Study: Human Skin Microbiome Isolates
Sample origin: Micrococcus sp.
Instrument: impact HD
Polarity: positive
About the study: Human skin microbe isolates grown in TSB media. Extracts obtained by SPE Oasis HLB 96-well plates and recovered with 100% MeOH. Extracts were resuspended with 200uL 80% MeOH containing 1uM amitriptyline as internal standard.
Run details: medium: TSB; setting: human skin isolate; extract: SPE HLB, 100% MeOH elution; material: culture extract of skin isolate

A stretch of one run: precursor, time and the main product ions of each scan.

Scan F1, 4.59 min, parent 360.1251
ProductMz	I(rel)
315.1187	9
314.1166	44
296.1044	7
223.0560	7
213.0460	27
195.0332	9
186.0501	13
185.0481	100
168.0395	6
167.0356	61

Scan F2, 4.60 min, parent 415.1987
ProductMz	I(rel)
375.1900	5
358.1792	3
135.0526	19
130.9723	5
120.0586	12
119.0549	100
117.0393	3
107.0535	8
91.0190	5
70.0256	4

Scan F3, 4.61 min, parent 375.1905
ProductMz	I(rel)
375.1901	90
360.1867	7
359.1899	27
358.1865	100
344.1658	18
343.1621	65
319.1244	11
302.1221	8
211.0590	19
179.0296	9

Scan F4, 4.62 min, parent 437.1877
ProductMz	I(rel)
437.1865	19
416.1870	5
415.1843	19
399.1714	4
398.1771	19
397.1727	100
375.1896	4

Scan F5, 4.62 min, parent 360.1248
ProductMz	I(rel)
315.1202	7
314.1158	41
296.1048	6
213.0464	25
195.0335	7
186.0514	11
185.0486	100
168.0386	10
167.0356	50
130.9731	6

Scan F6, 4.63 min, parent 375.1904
ProductMz	I(rel)
375.1901	92
360.1866	6
359.1900	30
358.1866	100
344.1660	18
343.1623	73
319.1249	12
302.1209	8
211.0586	19
179.0295	10

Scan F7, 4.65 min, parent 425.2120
ProductMz	I(rel)
281.1334	21
280.1305	100
267.1167	22
266.1135	88
213.0464	32
212.0611	18
185.0486	41
167.0362	14
148.9862	12
130.9717	13

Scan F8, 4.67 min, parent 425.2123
ProductMz	I(rel)
281.1327	22
280.1297	93
267.1168	28
266.1127	100
213.0464	28
212.0616	12
185.0486	45
167.0379	14
148.9855	14
130.9724	43

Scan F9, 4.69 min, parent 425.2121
ProductMz	I(rel)
281.1333	27
280.1296	100
266.1123	53
213.0459	39
212.0618	20
185.0495	40
167.0365	20
166.9990	15
148.9854	29
130.9726	46

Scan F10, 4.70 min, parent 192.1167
ProductMz	I(rel)
151.0362	7
135.0172	9
134.0309	8
107.0179	6
106.0399	6
105.0371	100
103.0220	29
98.0272	7
91.0184	5
79.0173	15

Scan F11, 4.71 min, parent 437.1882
ProductMz	I(rel)
437.1869	100
435.2747	12
313.2427	10
312.2443	19
266.2300	12
229.1354	11
211.1232	9
183.1246	9
148.9857	9
70.0268	19

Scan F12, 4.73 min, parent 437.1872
ProductMz	I(rel)
437.1862	100
435.2626	13
312.2379	17
304.1113	6
303.1041	17
229.1382	13
211.1233	7
183.1261	8
130.9730	7
70.0269	8

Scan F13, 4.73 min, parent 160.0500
ProductMz	I(rel)
160.0515	27
143.0457	39
142.0384	6
132.0538	19
131.0428	6
130.0358	100
117.0255	19
115.0238	22
112.9576	6
92.9854	29

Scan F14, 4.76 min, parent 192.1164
ProductMz	I(rel)
135.0608	5
135.0156	10
134.0314	6
130.9733	7
107.0157	11
106.0398	10
105.0367	100
103.0215	22
95.0166	4
79.0201	5

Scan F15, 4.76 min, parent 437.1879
ProductMz	I(rel)
437.1854	100
435.2596	7
326.1945	14
312.2394	9
303.1084	13
229.1350	6
211.1203	8
183.1246	9
130.9755	6
95.0510	6

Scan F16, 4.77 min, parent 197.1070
ProductMz	I(rel)
197.1067	45
169.1092	40
154.0470	100
153.0400	20
124.0823	41
119.0188	34
105.0012	40
98.0261	52
91.0200	16
70.0270	29

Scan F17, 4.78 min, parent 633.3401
ProductMz	I(rel)
326.1978	6
309.1283	11
308.1265	55
281.1327	22
280.1302	100
229.1368	5
213.0453	3
211.1237	7
185.0476	3
183.1275	10

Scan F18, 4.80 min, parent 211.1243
ProductMz	I(rel)
211.1240	78
183.1258	33
154.0472	100
153.0397	33
138.0996	39
114.0598	41
98.0251	71
86.0605	24
72.0065	22
70.0259	95

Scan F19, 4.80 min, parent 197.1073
ProductMz	I(rel)
197.1084	33
169.1099	20
154.0475	100
153.0392	24
141.1112	12
124.0830	41
100.0431	9
98.0266	44
72.0429	12
70.0261	22

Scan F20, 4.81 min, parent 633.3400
ProductMz	I(rel)
327.1975	4
326.1957	10
309.1281	13
308.1270	62
281.1329	20
280.1298	100
229.1356	13
213.0450	4
211.1236	9
183.1259	8

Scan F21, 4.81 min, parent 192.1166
ProductMz	I(rel)
135.0155	4
134.0307	4
130.9766	4
107.0167	7
105.0372	100
103.0211	22
98.0289	7
80.0189	5
79.0169	17

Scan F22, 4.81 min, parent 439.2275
ProductMz	I(rel)
437.1879	11
308.1254	5
281.1322	30
280.1299	100
262.1196	7
213.0462	25
212.0614	17
195.0339	7
185.0484	24
167.0369	9

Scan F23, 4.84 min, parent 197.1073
ProductMz	I(rel)
197.1061	43
169.1095	37
154.0474	100
153.0410	16
141.1124	15
124.0817	46
100.0422	15
98.0263	51
72.0419	10
70.0266	43

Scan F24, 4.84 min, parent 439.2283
ProductMz	I(rel)
437.1866	23
308.1258	8
281.1330	31
280.1299	100
262.1172	4
213.0469	25
212.0616	22
195.0380	6
185.0484	27
167.0352	9

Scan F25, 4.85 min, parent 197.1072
ProductMz	I(rel)
197.1064	47
169.1105	32
155.0540	11
154.0477	100
153.0389	28
141.1111	13
124.0820	58
98.0261	81
72.0425	30
70.0264	47

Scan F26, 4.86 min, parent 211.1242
ProductMz	I(rel)
211.1240	66
183.1255	25
155.1260	14
154.0481	100
153.0398	15
138.1001	48
114.0606	21
98.0259	50
86.0599	30
70.0261	51

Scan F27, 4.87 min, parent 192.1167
ProductMz	I(rel)
135.0171	6
134.0289	5
107.0171	17
105.0372	100
105.0133	7
103.0220	23
98.9427	6
98.0266	12
91.0196	9
79.0187	9

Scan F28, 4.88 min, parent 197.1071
ProductMz	I(rel)
197.1069	36
169.1093	24
155.0503	15
154.0485	100
153.0375	13
124.0828	37
100.0419	11
98.0261	71
72.0420	13
70.0263	36

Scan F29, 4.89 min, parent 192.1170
ProductMz	I(rel)
135.0166	9
107.0182	8
106.0424	8
105.0373	100
103.0198	16
98.9414	6
98.0264	7
95.0145	5
79.0185	15
77.0017	6

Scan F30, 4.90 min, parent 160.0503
ProductMz	I(rel)
160.0511	31
143.0449	23
132.0522	24
131.0423	11
130.9731	9
130.0358	100
117.0261	19
115.0210	15
111.9963	7
92.9859	31

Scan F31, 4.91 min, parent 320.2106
ProductMz	I(rel)
167.0665	2
166.0619	18
149.0340	4
148.9861	4
131.0194	3
130.9723	6
121.0539	12
120.0503	100
103.0196	6
95.0531	2

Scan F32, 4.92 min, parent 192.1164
ProductMz	I(rel)
151.0361	8
139.0818	4
135.0160	6
124.0573	4
107.0182	6
105.0372	100
105.0115	4
103.0205	14
91.0203	6
79.0174	17

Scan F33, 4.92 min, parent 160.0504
ProductMz	I(rel)
160.0509	30
143.0457	25
132.0534	17
131.0430	6
130.0360	100
117.0266	18
115.0229	17
112.0006	5
103.0217	5
92.9865	19

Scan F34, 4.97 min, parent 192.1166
ProductMz	I(rel)
189.0494	6
135.0156	6
130.9763	6
107.0174	6
106.0403	11
105.0372	100
105.0167	6
103.0199	14
91.0199	6
79.0165	6

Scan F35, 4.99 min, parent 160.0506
ProductMz	I(rel)
160.0502	36
143.0453	20
142.0377	5
132.0519	26
131.0415	9
130.0357	100
117.0271	12
115.0236	15
92.9854	11
83.9815	12

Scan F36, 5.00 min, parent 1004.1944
ProductMz	I(rel)
1004.2052	5
644.2683	9
608.2344	5
509.1671	8
345.1500	20
344.1454	100
327.1188	21
247.0880	10
212.0834	8
150.9788	5

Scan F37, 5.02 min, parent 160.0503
ProductMz	I(rel)
160.0497	34
158.0350	10
143.0447	31
132.0533	26
130.0356	100
117.0276	7
115.0240	13
112.9587	9
92.9852	17
83.9792	8

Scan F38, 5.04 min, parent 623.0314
ProductMz	I(rel)
623.0316	84
558.0148	34
540.0032	100
477.9849	42
475.9888	26
455.9816	21
415.9648	15
413.9697	17
393.9628	26
331.9427	13

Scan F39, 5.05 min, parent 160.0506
ProductMz	I(rel)
160.0510	54
143.0442	27
132.0521	16
130.0366	100
120.0241	10
117.0252	13
115.0237	11
111.9971	9
92.9849	11
83.9796	8

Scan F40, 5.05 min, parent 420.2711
ProductMz	I(rel)
312.2401	30
299.2422	19
196.0417	27
179.0151	100
166.9978	17
148.9853	62
130.9722	99
119.9811	31
112.9588	17
70.0258	15

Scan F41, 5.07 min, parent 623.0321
ProductMz	I(rel)
623.0318	82
558.0149	33
540.0038	100
477.9849	41
475.9890	24
455.9823	21
415.9655	14
413.9698	15
393.9622	25
331.9431	12

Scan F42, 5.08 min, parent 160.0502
ProductMz	I(rel)
160.0499	37
143.0459	22
142.0378	10
132.0509	16
131.0408	11
130.9741	8
130.0362	100
117.0266	19
115.0223	21
92.9849	7

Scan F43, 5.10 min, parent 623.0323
ProductMz	I(rel)
623.0321	83
558.0143	33
540.0039	100
477.9849	40
475.9895	23
455.9831	21
415.9659	12
413.9703	14
393.9622	26
331.9426	12

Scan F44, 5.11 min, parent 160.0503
ProductMz	I(rel)
160.0497	25
143.0448	34
132.0517	24
131.0423	8
130.0362	100
120.0245	8
117.0264	22
115.0233	13
92.9859	18
82.9449	8

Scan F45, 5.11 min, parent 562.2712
ProductMz	I(rel)
472.2888	6
344.1700	6
342.1693	6
284.2505	18
283.2481	100
229.0999	7
211.1230	6
171.1231	6
130.9711	7
120.0490	6

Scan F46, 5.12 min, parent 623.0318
ProductMz	I(rel)
623.0316	82
558.0151	35
540.0038	100
477.9855	42
475.9896	25
455.9821	23
415.9675	14
413.9699	17
393.9631	26
331.9419	14

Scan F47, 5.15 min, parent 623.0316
ProductMz	I(rel)
623.0323	86
558.0151	32
540.0035	100
477.9841	41
475.9890	24
455.9820	22
415.9652	16
413.9696	16
393.9622	27
331.9427	13

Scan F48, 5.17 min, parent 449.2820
ProductMz	I(rel)
449.2820	100
447.2646	4
337.1483	4
326.1377	4
205.0226	4
199.0786	4
187.0081	4
171.0404	6
148.9842	5
130.9724	8

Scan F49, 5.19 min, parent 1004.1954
ProductMz	I(rel)
1004.2010	13
1001.5038	11
998.5179	7
644.2661	14
345.1470	19
344.1463	100
328.1279	7
327.1190	13
213.0803	6
212.0817	18

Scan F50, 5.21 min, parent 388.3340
ProductMz	I(rel)
388.3318	14
284.2528	23
283.2490	100
150.0861	3
148.9875	3
133.0771	5
132.0734	74
130.9715	4
114.0608	13
88.0400	4

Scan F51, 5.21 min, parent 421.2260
ProductMz	I(rel)
421.2225	100
419.1752	53
321.1297	63
221.0348	24
211.1247	33
166.9990	25
148.9862	73
146.9526	52
130.9729	98
112.9596	45

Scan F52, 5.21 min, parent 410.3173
ProductMz	I(rel)
410.3164	100
313.2604	5
215.1199	10
197.1072	13
181.0718	8
169.1082	16
153.0754	31
133.0753	11
132.0730	64
70.0258	11

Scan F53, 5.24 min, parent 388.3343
ProductMz	I(rel)
388.3327	4
284.2516	19
283.2501	100
225.0360	5
150.0862	4
148.9852	7
132.0734	59
130.9719	10
114.0585	13
88.0403	5

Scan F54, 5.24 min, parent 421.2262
ProductMz	I(rel)
421.2276	56
419.1783	31
373.9547	16
321.1298	51
221.0358	31
211.1273	19
166.9994	25
148.9843	65
146.9540	26
130.9722	100

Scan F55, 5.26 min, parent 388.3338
ProductMz	I(rel)
388.3362	18
284.2539	32
283.2498	100
158.0329	3
148.9849	5
133.0791	7
132.0736	83
130.9718	9
114.0600	15
88.0390	5

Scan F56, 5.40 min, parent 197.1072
ProductMz	I(rel)
197.1064	35
195.0906	13
169.1099	30
154.0480	100
153.0408	18
141.1111	14
124.0829	40
98.0259	49
72.0429	22
70.0268	31

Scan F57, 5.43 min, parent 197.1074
ProductMz	I(rel)
197.1082	46
169.1089	47
155.0523	13
154.0483	100
141.1104	15
137.0432	13
124.0821	56
98.0265	75
72.0419	18
70.0260	52

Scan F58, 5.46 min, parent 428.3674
ProductMz	I(rel)
428.3650	8
373.2208	4
310.2704	30
309.2666	100
215.1206	6
155.0886	4
123.0861	3
121.0699	4
97.0668	3
83.0501	4

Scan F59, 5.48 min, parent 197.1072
ProductMz	I(rel)
197.1081	24
180.0777	7
169.1090	24
154.0467	100
153.0409	19
141.1094	13
124.0822	26
98.0263	44
72.0423	20
70.0264	38

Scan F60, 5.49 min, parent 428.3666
ProductMz	I(rel)
339.2036	4
312.2843	4
311.2756	9
310.2690	32
309.2664	100
215.1172	8
185.0858	4
169.1103	5
135.0885	5
130.9708	4
